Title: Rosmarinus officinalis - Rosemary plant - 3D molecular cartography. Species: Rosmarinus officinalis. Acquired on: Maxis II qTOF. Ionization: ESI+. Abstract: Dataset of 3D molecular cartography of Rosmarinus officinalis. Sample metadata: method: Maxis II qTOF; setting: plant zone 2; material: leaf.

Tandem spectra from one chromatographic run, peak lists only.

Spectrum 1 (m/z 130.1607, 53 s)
strong (>30%): 130.1570
medium (5-30%): 88.9502 107.9509 119.0150

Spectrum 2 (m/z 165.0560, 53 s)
strong (>30%): 147.0416
medium (5-30%): 118.9434 119.0562 133.9869 147.8713 163.0512

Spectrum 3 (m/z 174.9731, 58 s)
strong (>30%): 151.9349 174.9731
medium (5-30%): 133.9341

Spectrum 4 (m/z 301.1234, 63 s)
strong (>30%): 301.1240
medium (5-30%): 131.9259 155.0958 177.0653 211.1090 217.0513 231.1378 280.8876

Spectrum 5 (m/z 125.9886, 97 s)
strong (>30%): 84.9613 102.9694
medium (5-30%): 109.0295 114.0386 125.9924

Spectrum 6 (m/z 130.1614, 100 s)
strong (>30%): 130.1588
medium (5-30%): 84.9591 113.0577 124.9868

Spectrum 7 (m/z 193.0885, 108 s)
strong (>30%): 133.0656 161.0606
medium (5-30%): 131.0439 166.0448 174.9897 175.1449
weak (<5%): 153.0700

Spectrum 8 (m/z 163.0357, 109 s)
strong (>30%): 84.9573 117.0367 135.0457 139.9839
medium (5-30%): 135.0659 138.0837 158.0211 159.0098

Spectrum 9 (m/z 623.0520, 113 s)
strong (>30%): 204.9676 274.9294 283.0412 476.9942 540.0021 541.0051

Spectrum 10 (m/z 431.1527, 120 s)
strong (>30%): 387.1565 431.1489
medium (5-30%): 289.0532 297.9866 345.1470 387.3795

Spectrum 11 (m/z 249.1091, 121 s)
strong (>30%): 249.1128
medium (5-30%): 129.0514 169.0378 177.1134

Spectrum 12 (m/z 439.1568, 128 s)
strong (>30%): 439.1566
medium (5-30%): 214.9539 293.1024 361.7509
weak (<5%): 378.8536

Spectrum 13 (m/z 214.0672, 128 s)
strong (>30%): 214.0679
medium (5-30%): 121.0448 137.0951 149.0946 149.9356 168.0465 177.0021 178.0510 182.0522 183.1160 184.0587 192.0680 193.0512 201.0074

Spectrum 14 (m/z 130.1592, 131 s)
strong (>30%): 130.1577
medium (5-30%): 130.0128 130.0604

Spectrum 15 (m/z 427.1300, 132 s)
strong (>30%): 427.1312
medium (5-30%): 191.1021 205.0501 223.0564 241.0713 255.0342 265.0726 283.0779 283.1347 367.1093

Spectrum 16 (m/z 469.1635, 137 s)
strong (>30%): 469.1660
medium (5-30%): 232.0698 449.5100

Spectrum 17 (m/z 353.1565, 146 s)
strong (>30%): 353.1603
medium (5-30%): 127.0378 187.0073 298.2399 312.0218
weak (<5%): 308.8903

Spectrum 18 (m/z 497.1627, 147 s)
strong (>30%): 497.1643
medium (5-30%): 497.2165 497.3578

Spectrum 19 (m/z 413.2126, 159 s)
strong (>30%): 413.2167
medium (5-30%): 183.1053 203.0579
weak (<5%): 283.2086

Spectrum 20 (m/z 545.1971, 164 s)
strong (>30%): 545.1992
medium (5-30%): 462.4914

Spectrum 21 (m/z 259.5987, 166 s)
strong (>30%): 182.0663 191.0733 239.0977 248.0930 257.1030
medium (5-30%): 138.0629 140.0556 167.0662 173.0624 174.9873 184.0670 201.0110 230.0757 255.0914

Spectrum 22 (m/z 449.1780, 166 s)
strong (>30%): 287.0549 287.1276
medium (5-30%): 177.0842 185.0500 288.0506 288.1209 299.7564 449.1829
weak (<5%): 284.8705 351.1857 422.9893

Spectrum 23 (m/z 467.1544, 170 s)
strong (>30%): 467.1515
medium (5-30%): 125.1073 163.0383 164.0403 295.0869 297.7943 368.1581

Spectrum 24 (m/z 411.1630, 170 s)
strong (>30%): 411.1642
medium (5-30%): 330.0188

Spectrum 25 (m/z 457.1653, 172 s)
strong (>30%): 457.1699
medium (5-30%): 191.1380 371.1623 412.3490 413.1772

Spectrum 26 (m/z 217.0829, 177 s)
strong (>30%): 217.0841
weak (<5%): 167.2151 167.8919

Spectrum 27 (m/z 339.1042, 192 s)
strong (>30%): 177.0539
medium (5-30%): 117.0539 145.0971 194.0567 245.0322
weak (<5%): 273.2180 321.0836

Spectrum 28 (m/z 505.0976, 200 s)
strong (>30%): 287.0575 505.0901
medium (5-30%): 175.1002 203.1387 269.0346 285.0345 357.7351

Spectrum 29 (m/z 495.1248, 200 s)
strong (>30%): 495.1272
medium (5-30%): 272.0690 332.0803

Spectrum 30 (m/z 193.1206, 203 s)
strong (>30%): 193.1174
medium (5-30%): 133.0639 175.1136

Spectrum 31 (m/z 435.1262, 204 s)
strong (>30%): 435.1290
medium (5-30%): 185.0636 186.0629 285.1289 391.1318
weak (<5%): 250.0053 349.1212 355.2020 373.1220 427.1619

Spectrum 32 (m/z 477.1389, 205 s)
strong (>30%): 315.0831
medium (5-30%): 254.0536 282.0497 316.0899 477.1380
weak (<5%): 300.0800

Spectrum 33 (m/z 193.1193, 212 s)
strong (>30%): 163.0373 193.1179
medium (5-30%): 89.0380 97.9668 99.0876 113.9652 160.0126 174.9687 176.0169 183.0210
weak (<5%): 135.0451 145.0348 163.0790 175.1081

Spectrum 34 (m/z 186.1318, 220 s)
strong (>30%): 145.1060 163.1152
medium (5-30%): 93.0358 124.0841 127.0917 186.1305

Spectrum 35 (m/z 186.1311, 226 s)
strong (>30%): 163.1139 181.1277
medium (5-30%): 134.0423 145.1094 149.0924 166.1221 186.1292
weak (<5%): 127.0942

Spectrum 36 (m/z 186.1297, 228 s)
strong (>30%): 163.1143
medium (5-30%): 97.0481 107.0502 127.0962 136.1193 144.9966 162.9650 163.0335 177.1582 181.0157 181.1250
weak (<5%): 145.1019

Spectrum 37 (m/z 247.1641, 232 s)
strong (>30%): 124.0883 247.1633
medium (5-30%): 145.0591 148.0263 148.1497 163.0312 195.9950 224.9366 227.0375

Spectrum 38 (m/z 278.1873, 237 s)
strong (>30%): 233.1295 278.1890
medium (5-30%): 105.0692 117.0675 178.0761 191.0845 192.0940 203.0891 203.1003 204.0933 205.1019 218.1092
weak (<5%): 129.0759 203.0837

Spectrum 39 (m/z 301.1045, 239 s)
strong (>30%): 286.0434 301.1037
medium (5-30%): 258.0463 263.7716

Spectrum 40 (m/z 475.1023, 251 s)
strong (>30%): 163.0410
medium (5-30%): 145.0301 161.0217 163.9790 249.0567 268.0736 295.0627 319.0990 457.1035

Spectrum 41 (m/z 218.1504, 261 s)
strong (>30%): 148.0090 189.0137 200.0762 201.0475 204.0323 204.0635 208.0334 213.0345
medium (5-30%): 197.0647 212.8691 213.1419

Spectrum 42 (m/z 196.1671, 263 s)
strong (>30%): 137.1315 196.1668
medium (5-30%): 81.0689 113.9623 154.9872 155.0392 173.0466

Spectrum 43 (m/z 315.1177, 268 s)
strong (>30%): 272.0659 300.0614
medium (5-30%): 168.0057 229.0483 243.0599 257.0434 282.0514 285.0365 299.0538
weak (<5%): 107.0500 215.0761 254.0571 265.1519 283.0567

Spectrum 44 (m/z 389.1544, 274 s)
strong (>30%): 371.1450 389.1573
medium (5-30%): 157.0156 345.1721 371.2842

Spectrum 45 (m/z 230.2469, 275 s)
strong (>30%): 187.1162 212.2343

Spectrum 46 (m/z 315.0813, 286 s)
strong (>30%): 300.0634 315.0851
medium (5-30%): 272.0661 301.0515
weak (<5%): 167.0480 203.1670 229.0453 257.0414 257.1147 269.1128 271.0731 273.0668 282.0519 309.9220

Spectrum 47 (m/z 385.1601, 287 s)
strong (>30%): 340.1632 385.1560
medium (5-30%): 208.0757 257.0540 281.9984 284.1725 295.1717 338.1537 368.1535 377.2028
weak (<5%): 363.7876 364.0114 364.2427

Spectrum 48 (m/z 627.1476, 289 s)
strong (>30%): 163.0415 447.0921
medium (5-30%): 91.0528 123.0432 313.0654 315.0877 363.0825 429.0859 471.0983 475.1067

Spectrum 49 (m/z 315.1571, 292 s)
strong (>30%): 153.8310 197.0508 198.0623 210.8985 215.1054 254.0447 272.0802 282.0471 300.0606 313.1292 315.1574
medium (5-30%): 257.0351

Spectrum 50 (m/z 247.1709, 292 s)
strong (>30%): 124.0876
medium (5-30%): 126.0695 206.1362 226.0286

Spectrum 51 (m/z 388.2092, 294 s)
strong (>30%): 302.1912 342.2060
medium (5-30%): 246.1215 274.1362 283.1789 287.1570 374.2215 388.2137

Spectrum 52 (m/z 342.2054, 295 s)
strong (>30%): 302.1901 324.1930 342.2072
medium (5-30%): 203.0710 218.0893 230.0741 231.1010 233.1197 259.1338 272.1286 273.1453 274.1459 287.1583 319.0320

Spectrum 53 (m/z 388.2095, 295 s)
strong (>30%): 302.1877 342.2067
medium (5-30%): 165.0553 206.0851 219.1159 220.1066 245.1167 246.1310 256.1725 271.1719 300.1577 324.2159 348.1992 388.2096

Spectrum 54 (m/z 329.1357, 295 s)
strong (>30%): 167.0843 283.1754
medium (5-30%): 301.1867

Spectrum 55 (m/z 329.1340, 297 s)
strong (>30%): 329.1329
medium (5-30%): 203.1105 273.1734
weak (<5%): 227.1389

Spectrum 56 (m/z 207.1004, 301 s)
strong (>30%): 108.0561 132.0585 161.0591 176.0805 177.0919
medium (5-30%): 176.1012

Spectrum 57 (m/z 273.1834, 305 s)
strong (>30%): 273.1803
medium (5-30%): 145.0635 157.0680 187.0673 211.1151 213.1273 217.1219 219.7427 231.1338 245.1878

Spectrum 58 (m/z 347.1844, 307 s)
strong (>30%): 165.0550 231.1360 301.1910 329.1774 347.1889
medium (5-30%): 160.9787 176.0459 189.0547 199.0763 213.0925 227.1867 233.1128 245.1130 257.1976

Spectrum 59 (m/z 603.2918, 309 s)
strong (>30%): 313.1366
medium (5-30%): 158.8292 312.9178 314.1392 314.2484

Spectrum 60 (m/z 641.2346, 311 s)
strong (>30%): 313.1400 351.0829
medium (5-30%): 282.7499 314.1539 350.9242 396.1332
weak (<5%): 313.2027

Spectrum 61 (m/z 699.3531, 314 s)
strong (>30%): 537.2869
medium (5-30%): 618.6481

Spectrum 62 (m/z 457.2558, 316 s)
strong (>30%): 457.2616
medium (5-30%): 96.0868 186.9610 209.0977 249.1473 251.3140 293.2007 297.1798 321.0938 374.0739 415.3245
weak (<5%): 397.2259

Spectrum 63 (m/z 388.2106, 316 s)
strong (>30%): 342.2006
medium (5-30%): 158.0934 185.0604 190.1275 194.0841 208.1243 222.0974 231.0682 249.0877 254.1488 283.1377 302.1801 324.2076

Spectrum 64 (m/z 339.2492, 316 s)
strong (>30%): 178.0613 228.7773 293.2143

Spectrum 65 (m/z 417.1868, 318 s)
strong (>30%): 371.1405 417.1861
medium (5-30%): 123.1117 297.0295 311.1237
weak (<5%): 101.0684

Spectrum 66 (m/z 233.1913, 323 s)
strong (>30%): 233.1888
medium (5-30%): 144.8959 217.1593

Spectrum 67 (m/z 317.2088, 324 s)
strong (>30%): 181.0842 317.2103
medium (5-30%): 134.0236 165.0472 165.1111 220.1730 249.1412

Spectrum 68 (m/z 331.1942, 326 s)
strong (>30%): 285.1859 331.1917
medium (5-30%): 191.1061 197.0957 215.1066 225.1278 243.1391 267.1747 289.1436 303.1957
weak (<5%): 173.0598 217.1229 229.1211 313.1807

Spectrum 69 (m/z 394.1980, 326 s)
strong (>30%): 353.1719
medium (5-30%): 307.1663 371.1838

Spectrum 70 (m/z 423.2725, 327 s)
strong (>30%): 111.0839 217.1630 261.2237 357.2583
medium (5-30%): 107.0892 119.0887 151.1137 159.1203 161.0974 267.2086 297.2180 302.2533 313.1609 363.2536

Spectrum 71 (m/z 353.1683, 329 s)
strong (>30%): 353.1721
medium (5-30%): 307.1717 309.1831
weak (<5%): 219.2538 309.3799 313.6747 326.1440 326.1870 329.7007

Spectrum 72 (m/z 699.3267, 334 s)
strong (>30%): 369.1402
medium (5-30%): 353.1806 370.1584

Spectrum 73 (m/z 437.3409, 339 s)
strong (>30%): 191.1756 201.1637 247.1688 437.3364
medium (5-30%): 84.9958 109.1002 119.0846 145.0967 149.1309 189.1683 215.1782 259.1602 287.2019 391.3419

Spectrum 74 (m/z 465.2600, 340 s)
strong (>30%): 155.0109 311.2570 447.2407
medium (5-30%): 98.9827 228.9520 237.2229 311.3024 312.2569 391.2295 441.0029 446.8166
weak (<5%): 86.0529 196.9391 229.0644

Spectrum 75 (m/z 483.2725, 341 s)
strong (>30%): 311.2580
medium (5-30%): 97.1009 125.1538 154.8559 293.1499 311.3059 330.3000 465.3517 481.5550

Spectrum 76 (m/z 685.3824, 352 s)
strong (>30%): 339.1903
medium (5-30%): 339.2409 342.3089 369.1811 387.1760 428.3049 429.0170 429.0540 429.3712
weak (<5%): 429.2723

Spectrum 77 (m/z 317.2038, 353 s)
strong (>30%): 191.1039 215.1066 217.1203 299.1989 317.2074
medium (5-30%): 201.0903 205.1222 229.1228 239.1473 243.1381 257.1545 275.1683 281.1897 287.2048

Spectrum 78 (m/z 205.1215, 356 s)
strong (>30%): 163.0771 205.1223
medium (5-30%): 115.0535 117.0731 145.0682 173.1380 194.1120
weak (<5%): 152.1122

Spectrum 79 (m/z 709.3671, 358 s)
strong (>30%): 377.1699
medium (5-30%): 331.1602 709.3648
weak (<5%): 379.3796

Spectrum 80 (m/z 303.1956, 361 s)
strong (>30%): 181.0872 303.1911
medium (5-30%): 165.0525 187.1108 215.1092 220.1054 228.1076 260.1680 261.1501 265.1101 275.1701 285.1923 285.2193
weak (<5%): 139.0315

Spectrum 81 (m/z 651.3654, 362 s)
strong (>30%): 337.1776
medium (5-30%): 338.1811 355.1909 651.3672

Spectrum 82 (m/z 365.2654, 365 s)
strong (>30%): 365.2630
medium (5-30%): 243.0909 293.2656 353.0466 355.9999

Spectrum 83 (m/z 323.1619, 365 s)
strong (>30%): 323.1571
medium (5-30%): 137.1299 213.9929 279.0982 319.8520

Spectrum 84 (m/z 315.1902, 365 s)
strong (>30%): 183.0808 231.0969 245.1285 287.2058 297.1835 315.1928
medium (5-30%): 153.0675 194.1203 201.0896 205.1211 215.1053 272.2755 279.1679 297.2143

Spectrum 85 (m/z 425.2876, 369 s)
strong (>30%): 165.1650 407.3223 407.3745

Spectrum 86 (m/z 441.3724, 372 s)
strong (>30%): 281.1862 423.3568 441.3783
medium (5-30%): 107.0872 159.1379 175.1478 177.1292 179.1420 187.1545 196.0866 203.1742 229.1982 245.1787 381.2356

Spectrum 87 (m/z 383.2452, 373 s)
strong (>30%): 283.2010
medium (5-30%): 97.8606 145.0996 157.1055 185.0933 185.1311 213.1275 227.1420 227.1630 241.2228
weak (<5%): 215.1435

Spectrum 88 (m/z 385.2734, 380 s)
strong (>30%): 283.2068 301.2144 385.2780
medium (5-30%): 131.0462 131.0849 135.0798 157.0979 173.0896 187.1462 211.1411 214.8839 215.1453 311.2955 324.3298

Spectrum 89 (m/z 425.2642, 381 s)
strong (>30%): 101.0584 109.0985 111.0483 211.1411 309.1741 407.3701
medium (5-30%): 271.2467 309.2086 367.2999

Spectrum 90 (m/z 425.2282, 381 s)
strong (>30%): 425.2337
medium (5-30%): 109.1001 135.1167 189.1656 287.2370 309.1848 312.0849 335.0207 407.3472 421.8772

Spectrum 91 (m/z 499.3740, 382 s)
strong (>30%): 467.3501 499.3780
medium (5-30%): 302.1907 451.3113 451.3451 485.3532
weak (<5%): 339.2695
